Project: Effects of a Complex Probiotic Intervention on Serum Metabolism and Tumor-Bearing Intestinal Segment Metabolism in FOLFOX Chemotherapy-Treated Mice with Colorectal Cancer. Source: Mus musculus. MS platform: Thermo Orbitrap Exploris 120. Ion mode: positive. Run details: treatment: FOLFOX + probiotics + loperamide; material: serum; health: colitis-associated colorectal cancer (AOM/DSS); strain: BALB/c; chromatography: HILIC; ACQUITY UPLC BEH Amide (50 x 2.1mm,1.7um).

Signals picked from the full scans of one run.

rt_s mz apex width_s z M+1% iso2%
182 770.683 1.8e5 3 - - -
182 416.895 1.7e5 3 - - -
182 474.906 1.7e5 4 - - -
182 474.764 1.7e5 4 - - -
182 572.739 1.6e5 4 - - -
182 433.846 1.5e5 3 - - -
182 122.924 1.5e5 3 - - -
182 966.642 1.5e5 3 - - -
182 335.868 1.5e5 3 - - -
182 431.770 1.1e5 4 - - -
182 375.803 1.0e5 4 - - -
182 456.831 9.4e4 3 - - -
183 130.086 3.1e6 3 1 6 -
183 583.890 3.0e6 3 1 15 30
183 485.913 2.8e6 3 - - -
183 96.928 2.0e6 6 - - -
183 681.867 1.9e6 3 - - -
183 401.952 1.6e6 3 - - -
183 427.871 1.4e6 3 - - -
183 330.819 1.3e6 5 - - -
183 345.926 1.3e6 4 - - -
183 525.848 9.8e5 3 - - -
183 412.764 9.7e5 5 - - -
183 487.911 9.2e5 3 - - -
183 218.943 8.8e5 5 - - -
183 180.871 8.2e5 5 - - -
183 442.978 8.2e5 3 - - -
183 303.975 7.7e5 3 - - -
183 721.802 7.6e5 3 - - -
183 247.949 7.0e5 3 - - -
183 166.951 6.4e5 5 - - -
183 541.880 5.8e5 3 - - -
183 540.955 5.7e5 3 - - -
183 638.933 5.4e5 3 - - -
183 429.869 5.1e5 3 - - -
183 385.861 4.7e5 3 - - -
183 403.950 4.4e5 3 - - -
183 527.846 3.9e5 3 - - -
183 683.846 3.7e5 3 - - -
183 347.924 3.4e5 3 - - -
183 444.994 3.1e5 3 - - -
183 371.962 3.1e5 3 - - -
183 441.887 2.9e5 3 - - -
183 610.720 2.8e5 3 - - -
183 194.905 2.8e5 3 - - -
183 359.941 2.8e5 3 - - -
183 359.017 2.6e5 3 - - -
183 112.896 2.6e5 5 - - -
183 483.838 2.4e5 3 - - -
183 543.875 2.3e5 3 - - -
183 469.939 2.1e5 3 - - -
183 532.804 2.1e5 3 - - -
183 514.872 2.0e5 3 - - -
183 376.825 1.9e5 3 - - -
183 334.872 1.8e5 3 - - -
183 374.809 1.8e5 4 - - -
183 527.825 1.7e5 3 - - -
183 400.968 1.5e5 3 - - -
183 447.948 1.5e5 3 - - -
183 276.850 1.5e5 4 - - -
183 634.741 1.5e5 4 - - -
183 261.964 1.5e5 3 - - -
183 220.901 1.2e5 3 - - -
183 77.927 1.1e5 4 - - -
183 550.676 1.0e5 5 - - -
183 313.899 1.0e5 6 - - -
183 572.883 1.0e5 3 - - -
183 591.386 9.9e4 6 - - -
183 84.911 1.0e6 5 - - -
183 345.001 9.7e5 3 - - -
183 394.102 5.0e5 7 - - -
183 347.017 4.5e5 3 - - -
183 86.909 4.2e5 5 - - -
183 274.910 2.3e5 5 - - -
183 140.047 2.2e5 4 - - -
183 329.894 1.6e5 3 - - -
183 566.708 1.5e5 4 - - -
183 672.698 1.3e5 4 - - -
183 195.881 1.2e5 8 - - -
183 468.730 9.5e4 4 - - -
184 314.787 1.8e6 6 - - -
184 323.039 8.6e5 3 - - -
184 232.842 7.3e5 6 - - -
184 370.754 6.5e5 4 - - -
184 316.785 6.4e5 6 - - -
184 360.995 5.8e5 2 - - -
184 153.041 3.2e5 3 - - -
184 372.752 2.8e5 6 - - -
184 176.008 2.3e5 5 - - -
184 414.743 2.2e5 6 - - -
184 234.840 2.2e5 6 - - -
184 189.967 2.2e5 4 - - -
184 467.806 2.2e5 3 - - -
184 396.790 1.4e5 6 - - -
184 476.744 1.3e5 3 - - -
184 376.788 1.2e5 3 - - -
184 276.831 1.1e5 6 - - -
184 454.697 9.6e4 3 - - -
184 273.985 9.3e4 4 - - -
185 117.074 1.1e6 8 1 7 -
185 160.901 8.5e5 9 - - -
185 285.083 3.3e5 4 - - -
185 514.699 1.8e5 6 - - -
185 452.700 1.7e5 6 - - -
185 576.698 1.7e5 3 - - -
185 116.066 1.7e5 7 - - -
185 638.700 1.5e5 2 - - -
185 415.739 1.4e5 8 - - -
185 162.899 1.4e5 8 - - -
185 640.698 1.1e5 2 - - -
185 416.742 1.1e5 3 - - -
185 184.133 9.5e4 3 - - -
185 333.793 8.9e4 4 - - -
185 578.697 8.2e4 3 - - -
185 277.105 7.5e4 5 - - -
185 277.827 7.0e4 3 - - -
185 321.131 6.8e4 5 - - -
186 102.091 1.8e6 8 - - -
186 70.065 1.5e6 10 1 6 -
186 298.813 2.9e5 4 - - -
186 116.076 1.6e5 8 - - -
186 78.956 1.4e5 7 - - -
186 216.868 1.3e5 5 - - -
186 354.780 1.3e5 4 - - -
186 145.108 1.2e5 8 - - -
186 158.092 1.1e5 3 - - -
186 214.039 8.7e4 4 - - -
186 300.811 8.2e4 5 - - -
186 436.725 6.8e4 4 - - -
186 141.066 2.4e6 3 1 6 -
186 174.124 1.1e6 4 1 8 -
186 174.113 6.2e5 2 - - -
186 241.155 4.5e5 8 1 12 -
186 373.133 3.0e5 4 - - -
186 98.071 2.6e5 8 - - -
186 229.155 2.4e5 9 1 14 -
186 123.055 2.3e5 2 - - -
186 116.075 1.0e5 9 - - -
186 229.118 9.4e4 5 - - -
186 73.084 7.0e4 8 - - -
187 144.102 2.2e5 5 - - -
187 310.176 2.1e5 4 - - -
188 311.160 3.8e5 2 - - -
188 271.140 2.0e5 3 - - -
188 213.123 1.5e5 6 - - -
188 119.118 1.3e5 8 - - -
188 445.184 7.2e4 7 - - -
188 116.986 7.0e4 9 - - -
189 228.159 2.0e5 5 - - -
189 200.023 1.6e5 12 - - -
189 197.140 1.3e5 7 - - -
189 110.071 1.3e5 5 - - -
189 180.102 1.0e5 5 - - -
189 160.097 9.0e4 8 - - -
189 124.024 8.7e4 12 - - -
189 84.044 7.0e4 12 - - -
190 162.112 2.0e6 3 - - -
190 111.055 8.9e5 7 1 5 2
190 143.082 7.4e5 4 - - -
190 101.071 3.4e5 6 - - -
190 274.274 3.2e5 8 1 18 -
190 97.076 2.9e5 6 - - -
190 89.071 2.7e5 7 - - -
190 106.086 2.6e5 7 - - -
190 114.055 2.4e5 7 - - -
190 231.170 2.1e5 3 - - -
190 131.118 2.0e5 4 - - -
190 142.086 1.8e5 7 - - -
190 202.119 1.6e5 6 - - -
190 185.092 1.3e5 6 - - -
190 147.113 1.2e5 12 - - -
190 108.056 1.2e5 6 - - -
190 161.092 1.1e5 4 - - -
190 342.131 1.0e5 6 - - -
190 227.139 1.0e5 3 - - -
190 140.118 9.7e4 6 - - -
190 85.076 8.9e4 9 - - -
190 216.134 8.4e4 6 - - -
190 89.035 8.3e4 7 - - -
190 199.180 8.1e4 12 - - -
190 199.999 7.7e4 12 - - -
190 169.076 7.6e4 6 - - -
190 279.093 7.3e4 9 - - -
190 165.066 7.1e4 6 - - -
190 133.061 3.1e6 3 - - -
190 115.050 2.8e6 3 - - -
190 130.097 1.7e6 8 1 6 -
190 90.055 1.1e6 3 - - -
190 245.150 9.3e5 2 - - -
190 74.096 7.3e5 7 1 5 -
190 83.060 6.5e5 7 - - -
190 127.098 6.2e5 7 1 6 18
190 112.087 3.8e5 8 - - -
190 144.982 3.4e5 6 - - -
190 246.134 2.9e5 6 1 11 -
190 86.060 2.6e5 4 - - -
190 175.119 2.2e5 6 - - -
190 155.043 2.1e5 2 - - -
190 99.092 2.0e5 8 - - -
190 147.076 2.0e5 3 - - -
190 128.071 1.9e5 37 - - -
190 75.055 1.6e5 6 - - -
190 144.065 1.6e5 8 - - -
190 175.071 1.6e5 3 - - -
190 238.119 1.6e5 3 - - -
190 146.980 1.6e5 6 - - -
190 262.165 1.5e5 3 - - -
190 185.032 1.4e5 3 - - -
190 173.071 1.4e5 8 - - -
190 189.160 1.4e5 7 - - -
190 126.055 1.3e5 8 - - -
190 188.128 1.3e5 6 - - -
190 111.092 1.2e5 8 - - -
190 190.097 1.2e5 7 - - -
190 116.081 1.1e5 6 - - -
190 380.087 1.1e5 6 - - -
190 148.097 1.0e5 9 - - -
190 225.207 1.0e5 8 - - -
190 188.176 1.0e5 7 - - -
190 281.090 1.0e5 9 - - -
190 152.071 9.7e4 6 - - -
190 87.055 9.7e4 6 - - -
190 203.150 9.6e4 7 - - -
190 179.118 9.1e4 7 - - -
190 100.076 8.8e4 8 - - -
190 153.088 8.0e4 5 - - -
190 156.102 7.7e4 6 - - -
190 125.071 7.6e4 7 - - -
190 99.055 7.4e4 6 - - -
190 129.066 6.9e4 6 - - -
190 213.027 6.8e4 3 - - -
191 204.134 2.4e6 5 1 9 -
191 256.081 1.3e6 3 - - -
191 104.071 7.5e5 5 - - -
191 124.039 4.0e5 3 - - -
191 127.050 2.7e5 3 - - -
191 176.128 2.2e5 2 - - -
191 308.197 2.1e5 3 - - -
191 157.097 1.4e5 6 - - -
191 81.045 7.8e4 12 - - -
192 85.132 1.2e6 3 - - -
192 218.139 4.0e5 2 - - -
192 271.140 3.8e5 2 - - -
192 402.158 1.1e5 3 - - -
192 193.154 6.8e4 5 - - -
193 98.058 7.8e5 3 - - -
193 84.126 6.1e5 2 - - -
193 190.107 2.8e5 4 - - -
193 614.483 1.0e5 6 1 30 -
193 540.447 7.1e4 9 - - -
193 686.201 6.9e4 9 - - -
193 152.141 1.3e6 4 1 5 -
193 114.031 1.2e6 4 - - -
193 901.229 1.6e5 4 - - -
193 213.066 1.3e5 4 - - -
193 116.030 1.2e5 3 - - -
193 167.048 8.1e4 12 - - -
194 158.188 3.0e5 3 - - -
194 126.103 1.9e5 5 - - -
194 123.088 1.2e5 3 - - -
194 526.431 1.1e5 7 1 21 -
194 205.086 1.0e5 13 - - -
194 570.457 9.7e4 9 1 43 -
194 584.473 7.0e4 9 - - -
195 169.257 2.9e6 3 1 6 -
195 84.126 2.8e6 3 - - -
195 168.251 7.0e5 3 - - -
195 166.086 4.9e5 3 - - -
195 161.198 2.6e5 4 - - -
195 146.081 1.6e5 3 - - -
195 83.119 1.5e5 4 - - -
195 179.024 1.1e5 5 - - -
195 283.140 9.4e4 3 - - -
195 86.129 8.3e4 4 - - -
195 685.203 7.1e4 12 - - -
196 148.043 2.5e6 2 - - -
196 127.098 1.0e5 2 - - -
196 102.055 8.0e4 12 - - -
196 120.102 2.1e6 3 - - -
196 130.097 9.4e5 3 - - -
196 180.978 3.3e5 2 - - -
197 602.922 3.2e6 3 - - -
198 697.915 3.0e6 2 - - -
198 914.903 2.9e6 3 - - -
198 1078.909 2.1e6 2 - - -
198 254.983 1.2e6 6 - - -
198 517.985 7.5e5 6 - - -
198 376.942 7.3e5 3 - - -
198 744.978 3.2e6 5 - - -
198 418.988 1.1e6 5 - - -
198 135.003 9.8e5 8 - - -
198 909.484 9.8e5 3 - - -
198 787.957 7.9e5 7 - - -
198 474.000 7.0e5 7 - - -
198 705.954 7.0e5 7 - - -
199 1113.490 2.8e6 4 2 86 -
199 96.332 2.1e6 5 - - -
199 105.443 1.4e6 4 - - -
199 664.998 1.2e6 4 - - -
199 500.991 1.1e6 5 - - -
199 299.009 9.9e5 8 - - -
199 554.999 8.9e5 6 - - -
199 747.001 8.1e5 4 - - -
199 271.973 5.5e5 8 - - -
199 78.220 5.0e5 4 - - -
200 1130.534 3.0e6 3 - - -
200 1171.536 2.5e6 3 2 158 -
200 1183.516 2.4e6 3 - - -
200 111.892 2.1e6 3 - - -
200 104.997 2.0e6 7 - - -
200 72.222 1.8e6 4 - - -
200 76.777 1.7e6 4 - - -
200 75.558 1.7e6 4 - - -
200 84.669 1.5e6 4 - - -
200 81.333 1.5e6 4 - - -
200 584.983 1.4e6 5 - - -
200 85.889 1.3e6 4 - - -
200 93.781 1.2e6 3 - - -
200 597.511 1.1e6 3 - - -
200 1195.494 1.0e6 3 - - -
200 95.000 1.0e6 3 - - -
200 80.002 9.8e5 3 - - -
200 90.445 9.7e5 3 - - -
200 121.004 9.4e5 3 - - -
200 543.982 8.4e5 3 - - -
200 666.985 7.5e5 3 - - -
200 72.277 7.5e5 3 - - -
200 829.003 7.3e5 3 - - -
200 301.141 4.7e5 4 - - -
200 87.220 3.1e6 5 - - -
200 1084.471 2.0e6 5 - - -
200 486.488 1.3e6 3 - - -
200 582.994 1.2e6 4 - - -
200 82.664 8.0e5 4 - - -
200 228.022 6.9e5 4 - - -
200 76.833 6.0e5 3 - - -
200 448.978 6.0e5 7 - - -
200 748.990 4.9e5 3 - - -
200 87.332 4.7e5 4 - - -
201 1083.969 3.3e6 5 - - -
201 1124.969 3.1e6 5 2 69 -
201 516.986 2.8e6 7 - - -
201 1002.467 2.7e6 5 - - -
201 1043.468 2.4e6 5 - - -
201 1165.972 2.3e6 5 - - -
201 1096.453 1.4e6 3 - - -
201 824.971 1.3e6 7 - - -
201 1166.473 1.3e6 5 - - -
201 73.553 7.8e5 5 - - -
201 530.981 5.7e5 5 - - -
202 704.950 3.2e6 5 - - -
202 498.468 3.2e6 7 2 34 -
202 984.925 2.9e6 3 - - -
202 742.967 2.9e6 7 - - -
202 850.442 2.7e6 3 - - -
202 633.454 2.7e6 4 - - -
202 1055.450 1.9e6 3 - - -
202 1177.952 1.2e6 5 - - -
202 1137.954 1.1e6 5 - - -
202 80.771 9.0e5 7 - - -
202 284.972 7.9e5 9 - - -
202 89.882 7.7e5 5 - - -
202 146.019 7.3e5 7 - - -
202 74.884 5.7e5 5 - - -
202 344.984 5.2e5 8 - - -
202 914.903 3.3e6 3 - - -
202 468.946 3.2e6 4 2 29 -
202 791.898 3.2e6 3 1 22 -
202 943.924 3.0e6 3 - - -
202 551.451 3.0e6 3 - - -
202 996.907 2.7e6 3 - - -
202 809.441 2.7e6 3 2 136 -
202 510.449 2.6e6 3 - - -
202 873.901 2.6e6 3 1 26 -
202 540.948 2.5e6 5 1 18 -
202 727.437 2.5e6 4 2 118 -
202 1078.909 2.5e6 3 - - -
202 592.452 2.5e6 3 2 49 -
202 144.985 2.5e6 9 - - -
202 686.436 2.4e6 3 - - -
202 1025.927 2.3e6 3 - - -
202 955.904 2.1e6 3 - - -
202 768.438 2.0e6 3 - - -
202 903.423 1.9e6 3 - - -
202 1037.907 1.8e6 3 - - -
202 645.434 1.8e6 3 - - -
202 698.416 1.7e6 3 - - -
202 458.945 1.7e6 5 - - -
202 885.882 1.7e6 3 - - -
202 974.924 1.5e6 4 - - -
202 985.428 1.5e6 4 - - -
202 821.421 1.4e6 3 - - -
202 868.959 1.3e6 3 - - -
202 780.419 1.3e6 3 - - -
202 739.418 1.3e6 3 - - -
202 862.422 1.3e6 3 - - -
202 766.929 1.2e6 5 - - -
202 926.884 1.2e6 3 - - -
202 604.433 1.2e6 6 2 50 -
202 657.415 1.2e6 3 - - -
